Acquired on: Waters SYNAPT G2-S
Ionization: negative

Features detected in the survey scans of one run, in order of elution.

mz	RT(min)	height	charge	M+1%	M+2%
512.063	1.65	7.7e2	-	-	-
335.096	1.65	5.7e2	-	-	-
213.039	1.68	2.0e3	-	-	-
369.043	1.68	1.6e3	-	-	-
238.075	1.68	1.3e3	-	-	-
582.254	1.68	1.1e3	-	-	-
353.107	1.68	7.4e2	-	-	-
333.082	1.68	4.8e2	-	-	-
140.034	1.68	4.3e2	-	-	-
521.104	1.68	3.4e2	-	-	-
199.059	1.68	2.6e2	-	-	-
296.100	1.70	2.4e3	-	-	-
641.075	1.70	2.1e3	-	-	-
550.114	1.70	1.7e3	-	-	-
299.041	1.70	9.7e2	-	-	-
382.115	1.70	4.4e2	-	-	-
363.086	1.70	3.5e2	-	-	-
214.071	1.72	3.3e3	-	-	-
409.044	1.72	3.2e3	-	-	-
191.055	1.72	3.1e3	-	-	-
288.018	1.72	3.0e3	-	-	-
419.119	1.72	2.9e3	-	-	-
243.992	1.72	2.3e3	-	-	-
293.086	1.72	1.8e3	-	-	-
115.039	1.72	1.7e3	-	-	-
283.043	1.72	1.6e3	-	-	-
402.995	1.72	1.6e3	-	-	-
342.082	1.72	1.6e3	-	-	-
260.022	1.72	1.4e3	-	-	-
491.105	1.72	1.4e3	-	-	-
375.090	1.72	7.3e2	-	-	-
340.103	1.72	6.7e2	-	-	-
211.061	1.72	6.7e2	-	-	-
248.059	1.72	6.5e2	-	-	-
249.098	1.72	5.2e2	-	-	-
382.124	1.72	4.7e2	-	-	-
391.085	1.72	4.6e2	-	-	-
193.016	1.72	4.4e2	-	-	-
371.101	1.72	3.2e2	-	-	-
303.119	1.73	4.0e3	-	-	-
471.163	1.73	3.8e3	-	-	-
173.045	1.73	3.6e3	-	-	-
341.090	1.73	2.4e3	-	-	-
291.017	1.73	2.0e3	-	-	-
246.098	1.73	1.8e3	-	-	-
252.087	1.73	1.8e3	-	-	-
129.055	1.73	1.7e3	-	-	-
351.128	1.73	1.6e3	-	-	-
339.073	1.73	1.4e3	-	-	-
289.055	1.73	1.3e3	-	-	-
246.007	1.73	1.3e3	-	-	-
227.067	1.73	1.3e3	-	-	-
169.014	1.73	1.2e3	-	-	-
187.060	1.73	9.9e2	-	-	-
384.092	1.73	8.5e2	-	-	-
228.087	1.73	7.8e2	-	-	-
112.011	1.73	5.3e2	-	-	-
235.118	1.73	5.2e2	-	-	-
277.083	1.75	3.3e3	-	-	-
625.102	1.75	3.2e3	-	-	-
294.065	1.75	2.6e3	-	-	-
347.146	1.75	2.5e3	-	-	-
306.064	1.75	2.5e3	-	-	-
103.003	1.75	2.2e3	-	-	-
463.048	1.75	2.1e3	-	-	-
173.009	1.75	2.1e3	-	-	-
157.014	1.75	1.6e3	-	-	-
117.018	1.75	1.6e3	-	-	-
292.049	1.75	1.5e3	-	-	-
331.102	1.75	1.4e3	-	-	-
169.050	1.75	1.0e3	-	-	-
271.990	1.75	9.6e2	-	-	-
445.097	1.75	9.2e2	-	-	-
115.003	1.75	5.6e2	-	-	-
466.060	1.77	4.0e3	-	-	-
162.023	1.77	3.7e3	-	-	-
359.061	1.77	3.4e3	-	-	-
317.134	1.77	3.3e3	-	-	-
241.046	1.77	3.2e3	-	-	-
276.054	1.77	3.0e3	-	-	-
183.066	1.77	3.0e3	-	-	-
360.074	1.77	2.9e3	-	-	-
230.996	1.77	2.8e3	-	-	-
261.054	1.77	2.6e3	-	-	-
345.081	1.77	2.2e3	-	-	-
323.134	1.77	2.0e3	-	-	-
183.077	1.77	2.0e3	-	-	-
320.081	1.77	2.0e3	-	-	-
141.019	1.77	2.0e3	-	-	-
273.108	1.77	1.9e3	-	-	-
425.075	1.77	1.9e3	-	-	-
377.107	1.77	1.8e3	-	-	-
218.012	1.77	1.7e3	-	-	-
364.106	1.77	1.5e3	-	-	-
209.056	1.77	1.4e3	-	-	-
287.034	1.77	1.4e3	-	-	-
272.060	1.77	1.3e3	-	-	-
262.038	1.77	1.0e3	-	-	-
349.113	1.77	8.8e2	-	-	-
466.096	1.77	7.3e2	-	-	-
180.066	1.77	5.5e2	-	-	-
271.056	1.77	5.4e2	-	-	-
329.087	1.79	3.5e3	-	-	-
139.039	1.79	2.8e3	-	-	-
290.033	1.79	2.8e3	-	-	-
232.027	1.79	2.5e3	-	-	-
175.060	1.79	2.0e3	-	-	-
292.103	1.79	1.6e3	-	-	-
437.039	1.79	1.4e3	-	-	-
435.024	1.79	1.1e3	-	-	-
429.105	1.79	1.1e3	-	-	-
198.077	1.79	1.1e3	-	-	-
150.056	1.79	9.9e2	-	-	-
393.050	1.79	9.4e2	-	-	-
257.066	1.79	8.7e2	-	-	-
143.034	1.80	2.8e3	-	-	-
337.027	1.80	2.6e3	-	-	-
409.081	1.80	2.5e3	-	-	-
359.097	1.80	2.3e3	-	-	-
343.103	1.80	2.3e3	-	-	-
124.040	1.80	2.1e3	-	-	-
172.061	1.80	2.1e3	-	-	-
253.119	1.80	2.0e3	-	-	-
266.070	1.80	1.8e3	-	-	-
200.093	1.80	1.8e3	-	-	-
403.124	1.80	1.7e3	-	-	-
373.114	1.80	1.6e3	-	-	-
311.124	1.80	1.4e3	-	-	-
196.061	1.80	1.3e3	-	-	-
398.110	1.80	1.2e3	-	-	-
487.155	1.80	1.0e3	-	-	-
366.081	1.80	1.0e3	-	-	-
286.092	1.80	5.2e2	-	-	-
423.060	1.80	3.7e2	-	-	-
285.061	1.82	3.8e3	-	-	-
277.038	1.82	3.7e3	-	-	-
379.068	1.82	3.5e3	-	-	-
179.035	1.82	3.1e3	-	-	-
609.146	1.82	2.4e3	-	-	-
165.055	1.82	2.4e3	-	-	-
159.031	1.82	1.6e3	-	-	-
246.044	1.82	1.5e3	-	-	-
236.059	1.82	1.4e3	-	-	-
301.140	1.82	1.2e3	-	-	-
371.062	1.82	1.2e3	-	-	-
567.108	1.82	1.2e3	-	-	-
333.028	1.82	1.2e3	-	-	-
211.027	1.82	9.6e2	-	-	-
227.055	1.82	9.3e2	-	-	-
193.051	1.82	9.2e2	-	-	-
147.030	1.82	5.7e2	-	-	-
229.071	1.82	3.7e2	-	-	-
355.067	1.84	4.2e3	-	-	-
258.044	1.84	4.2e3	-	-	-
131.035	1.84	3.9e3	-	-	-
197.045	1.84	3.8e3	-	-	-
327.072	1.84	3.3e3	-	-	-
389.072	1.84	3.2e3	-	-	-
457.146	1.84	3.2e3	-	-	-
109.029	1.84	2.9e3	-	-	-
352.104	1.84	2.3e3	-	-	-
277.119	1.84	2.2e3	-	-	-
373.076	1.84	2.2e3	-	-	-
193.035	1.84	2.0e3	-	-	-
275.112	1.84	1.7e3	-	-	-
244.082	1.84	1.5e3	-	-	-
226.071	1.84	1.4e3	-	-	-
270.109	1.84	1.3e3	-	-	-
209.030	1.84	1.2e3	-	-	-
230.103	1.84	1.1e3	-	-	-
154.051	1.84	8.2e2	-	-	-
321.065	1.84	5.2e2	-	-	-
291.108	1.84	5.0e2	-	-	-
305.033	1.87	4.2e3	-	-	-
153.055	1.87	3.3e3	-	-	-
265.086	1.87	2.9e3	-	-	-
417.104	1.87	1.3e3	-	-	-
231.086	1.87	1.2e3	-	-	-
419.027	1.87	9.8e2	-	-	-
362.091	1.87	5.4e2	-	-	-
245.012	1.88	2.8e3	-	-	-
395.029	1.88	2.7e3	-	-	-
291.017	1.88	2.4e3	-	-	-
282.989	1.88	2.1e3	-	-	-
108.021	1.88	1.8e3	-	-	-
258.007	1.88	9.3e2	-	-	-
559.078	1.88	9.1e2	-	-	-
577.087	1.88	8.6e2	-	-	-
272.023	1.88	6.1e2	-	-	-
185.045	1.88	5.2e2	-	-	-
447.024	1.90	4.2e3	-	-	-
427.019	1.90	2.3e3	-	-	-
303.018	1.90	2.2e3	-	-	-
278.069	1.90	2.2e3	-	-	-
450.109	1.90	2.2e3	-	-	-
124.007	1.90	1.8e3	-	-	-
184.061	1.90	1.8e3	-	-	-
212.002	1.90	1.8e3	-	-	-
292.085	1.90	1.4e3	-	-	-
367.067	1.90	1.3e3	-	-	-
347.135	1.90	8.8e2	-	-	-
272.060	1.92	4.2e3	-	-	-
709.125	1.92	3.5e3	-	-	-
407.065	1.92	3.4e3	-	-	-
216.087	1.92	1.6e3	-	-	-
283.987	1.92	1.2e3	-	-	-
149.024	1.92	1.1e3	-	-	-
252.979	1.92	8.8e2	-	-	-
369.083	1.93	4.1e3	-	-	-
270.008	1.93	3.8e3	-	-	-
275.023	1.93	2.9e3	-	-	-
274.039	1.93	2.9e3	-	-	-
415.089	1.93	2.7e3	1	24	-
370.079	1.93	2.6e3	-	-	-
222.077	1.93	2.6e3	-	-	-
202.108	1.93	2.1e3	-	-	-
217.108	1.93	1.9e3	-	-	-
373.077	1.93	1.8e3	-	-	-
639.123	1.93	9.2e2	-	-	-
308.117	1.95	3.9e3	-	-	-
302.136	1.95	3.6e3	-	-	-
227.104	1.95	3.1e3	-	-	-
267.098	1.95	2.9e3	-	-	-
339.069	1.95	1.8e3	-	-	-
280.085	1.95	1.3e3	-	-	-
187.061	1.95	1.1e3	-	-	-
210.077	1.95	9.0e2	-	-	-
150.056	1.95	7.0e2	-	-	-
190.051	1.95	6.3e2	-	-	-
245.114	1.95	6.3e2	-	-	-
361.024	1.95	5.4e2	-	-	-
135.045	1.97	3.7e3	-	-	-
337.150	1.97	3.1e3	-	-	-
249.007	1.97	3.1e3	-	-	-
264.090	1.97	3.0e3	-	-	-
421.044	1.97	2.6e3	-	-	-
309.011	1.97	2.4e3	-	-	-
715.230	1.97	1.8e3	-	-	-
209.030	1.97	1.7e3	-	-	-
449.108	1.97	1.7e3	-	-	-
363.130	1.97	1.3e3	-	-	-
333.119	1.97	1.3e3	-	-	-
147.030	1.97	1.0e3	-	-	-
327.072	1.97	1.0e3	-	-	-
298.140	1.97	9.1e2	-	-	-
611.156	1.97	8.7e2	-	-	-
507.151	1.97	3.8e2	-	-	-
349.112	1.97	3.1e2	-	-	-
399.094	1.99	4.0e3	-	-	-
414.141	1.99	3.4e3	-	-	-
419.192	1.99	3.3e3	-	-	-
193.035	1.99	2.8e3	-	-	-
284.026	1.99	1.1e3	-	-	-
215.092	1.99	1.0e3	-	-	-
451.124	1.99	9.5e2	-	-	-
389.146	1.99	9.5e2	-	-	-
299.077	2.00	4.1e3	-	-	-
223.061	2.00	3.7e3	-	-	-
175.097	2.00	3.3e3	-	-	-
306.102	2.00	2.6e3	-	-	-
361.114	2.00	2.5e3	-	-	-
403.197	2.00	2.3e3	-	-	-
244.975	2.00	1.6e3	-	-	-
499.092	2.00	9.5e2	-	-	-
343.085	2.00	8.6e2	-	-	-
165.019	2.00	5.1e2	-	-	-
249.098	2.02	1.8e3	-	-	-
343.100	2.02	1.4e3	-	-	-
402.136	2.02	8.9e2	-	-	-
203.092	2.02	4.1e2	-	-	-
329.088	2.05	3.6e3	-	-	-
417.176	2.05	2.3e3	-	-	-
230.013	2.05	1.4e3	-	-	-
509.167	2.05	1.4e3	-	-	-
215.997	2.05	1.3e3	-	-	-
227.104	2.05	1.2e3	-	-	-
431.156	2.05	1.1e3	-	-	-
287.023	2.05	1.1e3	-	-	-
219.123	2.05	8.8e2	-	-	-
272.991	2.05	7.1e2	-	-	-
121.029	2.05	5.9e2	-	-	-
325.139	2.05	4.9e2	-	-	-
379.161	2.05	4.7e2	-	-	-
205.071	2.07	3.8e3	-	-	-
358.054	2.07	3.6e3	-	-	-
167.071	2.07	3.1e3	-	-	-
307.085	2.07	3.1e3	-	-	-
445.077	2.07	2.9e3	-	-	-
190.054	2.07	2.9e3	-	-	-
783.160	2.07	2.4e3	-	-	-
275.103	2.07	2.4e3	-	-	-
228.088	2.07	2.4e3	-	-	-
128.035	2.07	2.3e3	-	-	-
325.094	2.07	2.2e3	-	-	-
300.018	2.07	1.6e3	-	-	-
695.136	2.07	1.5e3	-	-	-
103.003	2.07	1.2e3	-	-	-
157.014	2.07	6.9e2	-	-	-
214.072	2.07	6.2e2	-	-	-
213.076	2.07	6.1e2	-	-	-
450.139	2.07	6.0e2	-	-	-
129.019	2.07	5.8e2	-	-	-
178.984	2.07	4.5e2	-	-	-
361.148	2.07	4.4e2	-	-	-
403.125	2.07	4.2e2	-	-	-
292.086	2.08	3.9e3	-	-	-
338.091	2.08	3.3e3	-	-	-
624.130	2.08	3.1e3	-	-	-
387.130	2.08	2.7e3	-	-	-
216.087	2.08	2.7e3	-	-	-
290.070	2.08	1.7e3	-	-	-
162.022	2.08	1.4e3	-	-	-
401.110	2.08	1.3e3	-	-	-
211.061	2.08	1.1e3	-	-	-
276.092	2.08	7.3e2	-	-	-
348.112	2.08	5.4e2	-	-	-
289.165	2.08	4.4e2	-	-	-
131.036	2.08	3.7e2	-	-	-
256.976	2.10	2.4e3	-	-	-
290.034	2.10	1.4e3	-	-	-
332.081	2.10	1.3e3	-	-	-
399.183	2.10	7.8e2	-	-	-
418.180	2.10	5.5e2	-	-	-
391.160	2.10	5.5e2	-	-	-
587.110	2.10	4.6e2	-	-	-
291.018	2.12	4.2e3	-	-	-
327.072	2.12	2.7e3	-	-	-
383.098	2.12	2.5e3	-	-	-
241.119	2.12	2.4e3	-	-	-
114.092	2.12	2.4e3	-	-	-
258.135	2.12	2.3e3	-	-	-
131.071	2.12	2.2e3	-	-	-
289.002	2.12	1.8e3	-	-	-
191.035	2.12	1.3e3	-	-	-
429.142	2.12	1.2e3	-	-	-
411.090	2.12	8.3e2	-	-	-
209.045	2.12	8.0e2	-	-	-
287.149	2.12	7.0e2	-	-	-
392.138	2.12	5.5e2	-	-	-
335.135	2.13	4.1e3	-	-	-
214.108	2.13	3.6e3	-	-	-
189.113	2.13	2.6e3	-	-	-
287.056	2.13	2.0e3	-	-	-
523.183	2.13	1.3e3	-	-	-
200.093	2.13	1.2e3	-	-	-
355.102	2.13	1.2e3	-	-	-
637.088	2.13	1.2e3	-	-	-
172.097	2.13	1.1e3	-	-	-
561.166	2.13	1.1e3	-	-	-
413.145	2.13	9.4e2	-	-	-
631.183	2.13	7.9e2	-	-	-
334.097	2.13	7.1e2	-	-	-
349.149	2.13	6.3e2	-	-	-
373.111	2.13	6.0e2	-	-	-
352.105	2.13	4.2e2	-	-	-
176.002	2.15	3.4e3	-	-	-
447.093	2.15	2.0e3	-	-	-
315.018	2.15	1.5e3	-	-	-
259.119	2.15	1.3e3	-	-	-
369.083	2.15	1.0e3	-	-	-
639.153	2.15	9.7e2	-	-	-
523.146	2.15	9.7e2	-	-	-
353.033	2.15	8.1e2	-	-	-
595.165	2.15	6.4e2	-	-	-
243.123	2.15	6.3e2	-	-	-
152.011	2.15	6.0e2	-	-	-
169.013	2.15	5.3e2	-	-	-
255.088	2.17	4.1e3	-	-	-
457.183	2.17	3.6e3	-	-	-
167.034	2.17	2.7e3	1	14	-
589.159	2.17	2.4e3	-	-	-
377.145	2.17	2.1e3	-	-	-
440.994	2.17	1.8e3	-	-	-
357.120	2.17	1.4e3	-	-	-
317.033	2.17	1.1e3	-	-	-
277.002	2.17	6.6e2	-	-	-
264.984	2.17	6.0e2	-	-	-
218.997	2.19	3.0e3	-	-	-
411.075	2.19	1.2e3	-	-	-
753.165	2.19	1.2e3	-	-	-
274.986	2.19	1.0e3	-	-	-
385.114	2.19	1.0e3	-	-	-
378.157	2.19	9.6e2	-	-	-
245.375	2.19	8.8e2	-	-	-
754.080	2.19	8.6e2	-	-	-
663.192	2.19	7.1e2	-	-	-
536.092	2.19	7.0e2	-	-	-
449.022	2.19	6.4e2	-	-	-
245.452	2.19	6.0e2	-	-	-
245.316	2.19	4.3e2	-	-	-
120.053	2.19	3.5e2	-	-	-
528.986	2.20	4.2e3	-	-	-
230.103	2.20	4.2e3	-	-	-
594.150	2.20	2.6e3	-	-	-
508.059	2.20	2.4e3	-	-	-
123.045	2.20	1.1e3	-	-	-
245.482	2.20	1.0e3	-	-	-
137.060	2.20	1.0e3	-	-	-
320.117	2.20	8.1e2	-	-	-
771.109	2.20	7.4e2	-	-	-
